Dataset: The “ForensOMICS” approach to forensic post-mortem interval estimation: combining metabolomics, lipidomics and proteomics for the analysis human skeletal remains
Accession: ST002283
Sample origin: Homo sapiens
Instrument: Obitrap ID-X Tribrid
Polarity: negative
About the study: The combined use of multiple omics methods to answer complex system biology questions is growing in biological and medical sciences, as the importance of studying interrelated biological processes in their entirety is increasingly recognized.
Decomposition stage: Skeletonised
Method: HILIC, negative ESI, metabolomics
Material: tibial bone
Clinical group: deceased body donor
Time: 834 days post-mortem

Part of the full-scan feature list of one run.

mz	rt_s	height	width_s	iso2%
451.338	236	5.8e4	17	-
1163.625	236	5.6e4	7	58
547.315	236	5.2e4	6	-
1171.587	236	4.0e4	6	-
483.382	236	3.0e4	6	-
774.535	236	8.3e4	7	-
568.401	236	5.2e4	8	-
689.517	236	4.9e4	4	-
1073.877	236	3.7e4	5	54
441.107	236	2.9e4	5	-
803.512	237	1.6e5	8	22
1049.648	237	1.3e5	5	-
1066.639	237	9.9e4	6	-
661.329	237	5.8e4	5	-
1022.600	237	5.1e4	6	-
1155.670	237	3.3e4	7	-
1130.620	237	3.1e4	6	-
989.605	237	1.6e5	5	-
1103.600	237	1.3e5	6	-
1065.635	237	8.2e4	7	-
564.341	237	8.1e4	6	-
439.413	237	4.2e4	6	-
441.356	237	4.0e4	4	-
507.440	237	3.9e4	6	-
537.323	237	3.6e4	5	-
1175.611	237	3.0e4	7	-
1078.622	238	5.2e4	6	-
361.124	238	4.5e4	114	-
1051.606	239	8.9e4	8	-
1075.665	239	4.1e4	7	-
1129.615	239	3.3e4	6	-
1015.621	239	3.2e4	6	-
457.268	239	7.7e4	6	-
1068.642	239	3.6e4	6	-
561.367	240	5.7e4	6	-
646.477	241	1.0e5	8	-
644.382	241	9.6e4	6	-
661.373	241	6.5e4	6	-
758.359	241	4.5e4	5	-
423.309	241	1.3e5	6	-
368.294	241	1.1e5	6	-
767.548	241	6.6e4	3	-
867.602	241	5.3e4	5	-
425.304	241	4.6e4	6	-
1002.631	241	3.3e4	6	-
687.389	241	3.1e4	6	-
515.362	241	3.0e4	4	-
477.320	242	4.6e4	7	-
670.399	242	3.0e4	8	-
527.362	243	5.5e4	7	-
604.459	243	1.4e5	7	-
835.507	243	7.9e4	7	-
424.313	243	4.1e4	5	-
1001.628	243	3.9e4	6	-
558.331	243	3.4e4	9	-
971.701	243	3.3e4	7	-
495.336	244	1.1e5	6	-
717.468	244	1.0e5	6	-
1061.877	244	6.9e4	7	28
853.587	244	4.5e4	8	-
616.459	244	4.4e4	9	-
1115.924	244	3.7e4	5	-
736.501	244	3.6e4	7	-
495.301	244	3.4e4	6	-
759.444	244	3.0e4	7	-
823.449	244	5.9e4	5	-
677.517	245	1.2e5	7	-
742.545	245	7.9e4	6	-
605.439	245	4.8e4	7	-
578.484	245	3.0e4	11	-
1087.620	246	7.7e4	5	-
574.326	246	6.7e4	6	-
1087.893	246	6.0e4	7	40
573.368	246	3.2e4	6	-
793.566	246	1.1e5	7	-
861.522	246	9.0e4	8	-
1097.649	246	5.9e4	6	-
843.550	246	4.9e4	10	-
1141.940	246	4.2e4	7	-
703.533	247	1.6e5	8	-
579.496	247	1.1e5	18	-
438.401	247	8.4e4	11	-
743.548	247	6.4e4	5	-
849.464	247	4.3e4	9	-
521.455	247	4.3e4	11	-
815.516	247	3.2e4	12	-
459.349	247	3.2e4	4	-
441.289	247	4.4e4	6	-
506.333	247	3.0e4	16	-
644.848	247	3.0e4	17	-
783.460	248	3.6e4	8	101
549.367	250	4.2e4	5	-
764.533	250	3.0e4	5	-
547.352	250	2.9e4	6	-
1011.658	251	1.4e5	8	58
368.294	251	1.2e5	6	-
1169.686	251	1.2e5	6	27
995.671	251	8.2e4	6	-
1041.606	251	5.1e4	6	-
765.530	251	3.2e4	8	-
1068.633	251	3.0e4	6	-
1163.614	251	2.8e4	5	-
411.382	251	1.1e5	34	-
1039.608	251	8.8e4	5	-
1167.954	251	3.4e4	5	-
1003.624	251	2.9e4	8	-
1014.661	252	6.2e4	5	-
441.107	252	4.5e4	5	-
985.643	252	4.5e4	6	-
1038.678	252	4.4e4	6	-
1089.676	252	2.9e4	6	-
989.606	252	9.5e4	5	-
1066.632	252	6.8e4	6	-
1149.589	252	4.3e4	6	-
1015.836	252	3.2e4	3	-
411.219	252	2.9e4	5	-
1052.603	253	1.3e5	6	-
382.273	253	8.5e4	6	-
1103.600	253	8.1e4	5	26
1040.609	253	5.6e4	6	-
495.367	253	4.4e4	6	-
1135.665	253	3.1e4	12	-
425.398	253	2.9e4	8	-
820.183	254	1.7e5	6	56
795.163	254	1.0e5	6	28
531.487	254	7.3e4	8	-
440.417	254	7.0e4	6	-
610.502	254	3.3e4	8	-
1171.587	254	3.0e4	5	-
1078.622	254	2.9e4	6	-
793.164	254	9.1e4	6	-
794.165	254	7.4e4	6	-
521.419	254	5.0e4	5	-
1029.588	254	2.9e4	5	-
867.602	255	8.3e4	4	-
1155.956	255	2.8e4	4	-
849.522	256	1.2e5	5	-
775.556	256	7.2e4	13	-
837.464	256	7.2e4	6	-
1003.835	256	6.0e4	5	-
985.717	256	5.7e4	4	-
1151.700	256	5.4e4	6	-
1075.893	256	4.4e4	6	-
771.460	256	4.4e4	6	-
773.459	256	4.3e4	5	-
707.507	256	4.2e4	7	-
648.492	256	3.3e4	7	-
803.518	256	3.1e4	4	-
505.330	257	6.8e4	15	-
903.606	257	3.9e4	4	-
497.351	257	3.7e4	10	-
420.904	257	3.0e4	14	-
547.315	257	3.6e4	5	-
503.326	258	3.8e4	4	-
717.549	259	1.7e5	7	-
541.481	259	6.3e4	7	-
531.437	259	5.6e4	7	-
665.496	259	3.7e4	5	-
1101.910	259	3.6e4	5	-
858.569	259	3.3e4	15	-
642.475	259	3.8e4	7	-
875.538	260	1.0e5	7	-
829.533	260	4.0e4	7	-
486.401	260	3.2e4	11	-
718.551	260	8.1e4	7	-
863.479	260	5.0e4	7	-
797.476	260	4.7e4	7	74
489.429	260	3.1e4	8	-
807.581	261	1.3e5	8	-
588.464	261	5.0e4	5	-
723.525	261	5.0e4	7	-
546.331	261	3.8e4	5	-
529.341	261	3.8e4	7	-
473.351	261	3.4e4	6	-
929.622	261	3.1e4	7	-
713.497	261	2.9e4	6	-
857.565	261	5.7e4	14	-
1011.731	261	3.6e4	10	-
531.403	261	3.0e4	10	-
618.474	262	9.7e4	6	-
382.273	262	9.4e4	5	-
485.398	262	8.3e4	8	-
545.503	262	2.9e4	8	-
561.367	263	2.9e4	8	-
507.367	264	1.4e5	6	-
606.321	264	3.4e4	18	-
1079.651	265	4.6e4	9	-
756.561	265	3.6e4	5	-
1025.604	265	3.3e4	5	74
1052.628	265	2.9e4	12	-
991.774	265	3.4e4	6	-
1081.653	265	3.3e4	8	-
459.325	266	1.3e5	6	-
397.366	266	9.6e4	27	-
1053.633	267	4.5e4	8	-
1075.651	267	5.8e4	13	-
665.496	268	1.2e5	6	14
1080.654	268	4.0e4	8	-
701.473	268	3.0e4	7	-
394.309	268	3.0e4	4	-
